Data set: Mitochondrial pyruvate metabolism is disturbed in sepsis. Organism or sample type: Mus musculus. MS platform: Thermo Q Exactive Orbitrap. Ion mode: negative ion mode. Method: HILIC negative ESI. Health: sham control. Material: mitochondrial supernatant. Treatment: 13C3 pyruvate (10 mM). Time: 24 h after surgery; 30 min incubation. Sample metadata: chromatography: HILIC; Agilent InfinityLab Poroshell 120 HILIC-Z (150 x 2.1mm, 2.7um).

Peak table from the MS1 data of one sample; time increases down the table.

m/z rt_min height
393.238 25.84 3.7e5
308.185 25.85 1.5e6
183.139 25.85 1.4e6
196.134 25.86 2.4e6
252.196 25.86 1.6e6
359.253 25.86 1.3e6
304.167 25.86 3.4e5
264.196 25.87 2.4e6
335.209 25.87 6.3e5
325.284 25.87 4.0e5
250.217 25.87 3.8e5
310.201 25.89 8.8e6
298.274 25.89 1.2e6
155.108 25.89 7.7e5
324.180 25.89 6.9e5
283.190 25.89 4.0e5
329.243 25.90 2.0e6
383.290 25.90 7.2e5
368.206 25.90 5.6e5
445.186 25.90 3.3e5
415.316 25.91 6.5e5
156.895 25.91 4.2e5
102.056 25.92 2.0e6
311.204 25.92 1.5e6
174.908 25.92 5.9e5
321.253 25.92 4.8e5
185.118 25.92 3.8e5
309.181 25.92 3.8e5
223.028 25.93 7.1e6
240.059 25.93 3.5e6
223.133 25.93 1.1e6
297.046 25.93 4.5e5
269.222 25.93 4.1e5
284.241 25.94 3.9e5
224.027 25.95 1.0e6
224.031 25.95 4.2e5
99.009 25.96 8.0e5
411.321 25.96 7.1e5
267.207 25.97 8.1e5
225.025 25.97 6.8e5
160.893 25.97 4.5e5
330.246 25.97 4.0e5
370.233 25.97 3.9e5
336.193 25.97 3.3e5
239.128 25.97 3.2e5
343.222 25.97 3.2e5
339.190 25.97 3.1e5
192.139 25.98 8.8e5
292.191 25.99 1.8e6
186.150 25.99 1.7e6
335.232 25.99 5.9e5
271.173 25.99 3.4e5
248.165 25.99 3.2e5
299.185 25.99 3.1e5
325.200 26.00 5.6e5
484.375 26.00 5.3e5
159.894 26.00 4.0e5
338.268 26.00 3.4e5
178.911 26.01 3.4e5
368.279 26.01 3.0e5
281.175 26.02 3.2e5
561.402 26.02 3.2e5
397.233 26.03 3.2e5
334.248 26.04 3.5e6
316.211 26.04 1.3e6
173.909 26.04 6.1e5
340.284 26.04 3.1e5
322.201 26.05 7.7e5
291.170 26.06 6.6e5
170.910 26.06 5.1e5
327.264 26.06 4.5e5
182.155 26.06 3.2e5
366.190 26.06 3.0e5
335.251 26.07 6.9e5
237.136 26.07 5.6e5
469.364 26.07 4.2e5
423.321 26.07 3.5e5
396.311 26.07 3.1e5
353.315 26.07 3.0e5
176.909 26.08 8.6e5
401.337 26.08 3.5e5
175.909 26.08 3.5e5
330.182 26.08 3.3e5
260.165 26.09 3.3e5
187.134 26.11 8.1e5
453.441 26.11 3.2e5
381.311 26.11 3.1e5
354.226 26.12 7.7e6
172.909 26.13 3.2e5
258.170 26.14 3.3e5
387.276 26.15 4.3e5
350.195 26.15 3.9e5
385.305 26.16 3.5e6
185.118 26.17 3.6e5
167.071 26.17 3.4e5
283.103 26.18 2.3e6
271.202 26.18 3.8e5
279.170 26.18 3.1e5
240.070 26.18 3.5e5
365.243 26.19 2.0e6
257.194 26.19 3.7e5
334.177 26.19 3.1e5
346.258 26.20 3.1e5
239.067 26.21 2.7e6
313.164 26.21 3.5e5
140.108 26.22 2.3e6
194.155 26.22 8.1e5
326.196 26.23 2.2e6
396.257 26.23 3.1e5
395.254 26.26 1.1e6
221.154 26.26 8.4e5
143.127 26.26 4.6e5
255.179 26.26 4.4e5
224.075 26.26 3.4e5
354.263 26.26 3.0e5
236.105 26.27 1.1e6
368.315 26.27 6.0e5
359.209 26.27 3.9e5
383.253 26.28 5.4e6
264.160 26.28 6.6e5
199.189 26.29 3.2e6
279.207 26.29 1.5e6
351.227 26.29 5.2e5
225.132 26.29 4.5e5
196.170 26.29 3.4e5
205.123 26.29 3.0e5
296.131 26.30 5.5e5
384.201 26.30 4.1e5
303.227 26.30 3.5e5
384.257 26.31 1.1e6
220.146 26.31 3.9e5
326.232 26.32 7.9e6
224.129 26.32 3.5e6
416.021 26.32 1.7e6
323.232 26.34 3.3e6
250.180 26.34 1.1e6
355.222 26.34 8.5e5
296.205 26.34 3.8e5
227.176 26.35 1.6e6
183.186 26.35 1.5e6
309.169 26.35 5.4e5
327.199 26.35 4.2e5
387.248 26.35 3.6e5
225.160 26.35 3.2e5
236.129 26.36 4.1e6
250.144 26.36 1.2e6
315.191 26.36 7.1e5
239.165 26.36 5.7e5
427.353 26.36 5.0e5
334.201 26.36 4.8e5
284.241 26.36 3.7e5
210.186 26.36 3.4e5
357.209 26.36 3.4e5
364.230 26.36 3.1e5
98.025 26.38 3.2e5
324.180 26.40 4.1e5
363.227 26.41 1.1e6
237.132 26.41 6.4e5
251.176 26.41 4.5e5
365.279 26.41 4.3e5
310.220 26.41 3.0e5
325.248 26.41 5.5e5
124.040 26.41 3.7e5
181.171 26.41 3.7e5
194.082 26.41 3.6e5
293.222 26.41 3.6e5
326.159 26.41 3.0e5
182.155 26.41 3.0e5
254.212 26.42 5.6e5
131.071 26.44 3.8e5
296.222 26.45 6.2e5
399.249 26.45 4.6e5
307.201 26.45 3.3e5
367.222 26.46 4.1e5
306.170 26.47 2.1e6
311.233 26.47 1.6e6
344.261 26.47 1.2e6
133.924 26.47 4.4e5
347.209 26.47 4.4e5
309.253 26.47 4.4e5
403.236 26.47 3.8e5
594.412 26.47 3.6e5
112.002 26.47 3.2e5
283.202 26.48 3.4e5
340.211 26.50 6.3e6
343.258 26.50 6.1e6
239.128 26.50 3.8e6
113.022 26.50 2.8e6
413.337 26.50 1.2e6
195.139 26.50 9.6e5
132.942 26.50 6.7e5
388.316 26.50 6.5e5
240.196 26.50 6.2e5
432.322 26.50 3.8e5
407.254 26.51 5.8e5
449.265 26.51 3.9e5
223.133 26.51 3.4e5
492.344 26.51 3.2e5
371.253 26.52 6.9e6
427.280 26.52 4.6e6
236.165 26.52 1.0e6
99.006 26.52 8.3e5
455.275 26.52 4.4e5
324.180 26.52 4.4e5
377.243 26.52 4.0e5
353.315 26.52 3.7e5
393.347 26.52 3.4e5
300.236 26.52 3.4e5
538.386 26.52 3.3e5
216.160 26.53 1.7e6
101.934 26.53 1.5e6
370.222 26.53 1.2e6
368.152 26.53 1.0e6
321.253 26.53 5.4e5
499.375 26.53 5.4e5
370.167 26.53 4.9e5
251.152 26.53 4.6e5
359.289 26.53 4.2e5
279.178 26.53 3.8e5
199.145 26.54 7.6e6
318.182 26.54 3.7e6
99.926 26.54 3.6e6
509.359 26.54 2.6e6
128.950 26.54 1.2e6
329.206 26.54 8.8e5
253.168 26.54 8.4e5
453.369 26.54 7.0e5
496.338 26.54 5.9e5
391.258 26.54 5.7e5
309.181 26.54 4.6e5
396.311 26.54 4.4e5
307.173 26.54 4.3e5
241.155 26.54 4.2e5
298.220 26.54 3.4e5
183.102 26.54 3.2e5
269.186 26.55 6.1e6
428.284 26.55 1.1e6
439.353 26.55 8.5e5
313.248 26.55 7.0e5
235.017 26.55 4.7e5
306.025 26.55 4.0e5
395.327 26.55 3.9e5
358.241 26.55 3.2e5
419.104 26.55 3.1e5
181.009 26.56 1.5e6
380.254 26.56 9.7e5
314.232 26.56 8.7e5
379.331 26.56 7.6e5
413.264 26.56 5.4e5
259.181 26.56 5.0e5
414.369 26.56 4.7e5
303.004 26.56 4.7e5
328.211 26.57 4.2e6
263.011 26.57 2.3e6
308.146 26.57 1.6e6
345.013 26.57 1.2e6
344.233 26.57 7.6e5
277.027 26.57 6.6e5
319.186 26.57 6.5e5
382.222 26.57 5.4e5
246.980 26.57 5.0e5
305.022 26.58 4.9e6
132.923 26.58 3.9e6
131.944 26.58 2.7e6
169.048 26.58 2.6e6
113.926 26.58 2.3e6
387.024 26.58 1.3e6
320.179 26.58 1.2e6
209.004 26.58 1.0e6
238.181 26.58 9.0e5
185.043 26.58 7.5e5
169.012 26.58 7.1e5
238.217 26.58 6.4e5
390.149 26.58 3.7e5
157.012 26.58 3.5e5
118.927 26.58 3.5e5
127.001 26.59 5.3e6
117.919 26.59 1.2e6
291.006 26.59 6.7e5
636.459 26.59 6.7e5
358.161 26.59 4.5e5
285.189 26.59 4.1e5
283.201 26.59 3.6e5
380.206 26.59 3.4e5
480.216 26.60 7.1e5
316.167 26.60 6.2e5
200.148 26.61 8.3e5
329.214 26.61 8.1e5
435.247 26.61 6.1e5
183.027 26.61 4.7e5
319.214 26.61 4.7e5
232.170 26.61 3.6e5
248.996 26.61 3.3e5
276.159 26.62 8.4e6
251.050 26.62 7.3e5
631.481 26.62 5.6e5
410.253 26.62 3.3e5
697.538 26.63 2.9e6
320.221 26.63 9.8e5
386.237 26.63 3.2e5
393.274 26.63 5.9e5
325.200 26.64 9.8e5
384.241 26.64 6.2e5
398.253 26.64 6.2e5
307.201 26.64 3.7e5
349.267 26.65 6.3e6
316.248 26.65 1.5e6
227.165 26.65 1.4e6
241.191 26.65 8.1e5
702.517 26.65 6.6e5
563.407 26.65 4.3e5
176.144 26.65 3.7e5
430.268 26.65 3.6e5
328.222 26.66 1.1e6
256.227 26.66 7.6e5
117.925 26.66 3.4e5
256.191 26.67 2.4e6
347.232 26.67 5.5e5
141.015 26.68 2.2e6
575.418 26.68 1.5e6
401.328 26.68 3.6e5
208.134 26.69 2.9e6
300.217 26.69 2.5e6
373.269 26.69 1.1e6
350.270 26.69 6.5e5
377.274 26.69 3.7e5
331.214 26.69 3.3e5
97.029 26.69 3.3e5
319.201 26.69 3.1e5
241.105 26.69 3.1e5
209.067 26.69 3.0e5
306.206 26.70 5.4e6
355.258 26.70 4.2e6
629.465 26.70 1.2e6
595.506 26.70 4.8e5
223.157 26.70 3.8e5
436.281 26.70 3.6e5
411.260 26.70 3.1e5
116.928 26.71 8.9e6
116.921 26.71 4.8e6
222.149 26.71 1.9e6
282.198 26.71 6.6e5
86.061 26.71 3.3e5
267.215 26.72 8.4e5
259.136 26.72 6.7e5
340.247 26.72 4.1e5
396.238 26.72 3.4e5
386.309 26.72 3.1e5
390.149 26.73 3.2e5
380.206 26.74 3.2e5
338.288 26.74 3.0e5
200.165 26.76 1.9e6
394.292 26.76 6.0e5
357.209 26.76 4.8e5
358.221 26.77 2.6e6
409.269 26.77 1.1e6
373.233 26.77 5.4e5
194.082 26.77 3.3e5
299.204 26.78 1.2e6
292.154 26.78 3.5e5
343.249 26.78 3.1e5
266.212 26.79 4.8e6
342.299 26.79 4.2e6
352.211 26.79 6.1e5
193.123 26.79 3.4e5
201.025 26.79 3.2e5
73.029 26.80 2.6e6
380.243 26.80 5.8e5
374.217 26.80 4.4e5
282.225 26.81 2.2e6
260.186 26.81 9.7e5
241.163 26.81 3.2e5
335.232 26.81 3.1e5
317.198 26.82 1.4e6
302.188 26.82 7.9e5
174.113 26.82 7.7e5
334.177 26.82 6.6e5
377.274 26.82 3.7e5
511.375 26.82 3.6e5
171.150 26.82 3.4e5
326.232 26.83 8.1e6
324.216 26.83 1.2e6
423.321 26.83 6.3e5
525.354 26.83 4.9e5
224.165 26.84 8.1e6
257.186 26.84 4.6e5
319.195 26.84 4.4e5
211.181 26.84 3.8e5
234.975 26.84 3.4e5
343.302 26.85 1.0e6
271.202 26.85 5.4e5
425.264 26.85 4.2e5
331.222 26.85 3.5e5
356.206 26.85 2.4e6
209.165 26.85 4.4e5
251.176 26.85 4.0e5
313.219 26.85 3.8e5
355.294 26.85 3.7e5
508.375 26.85 3.5e5
200.092 26.85 3.4e5
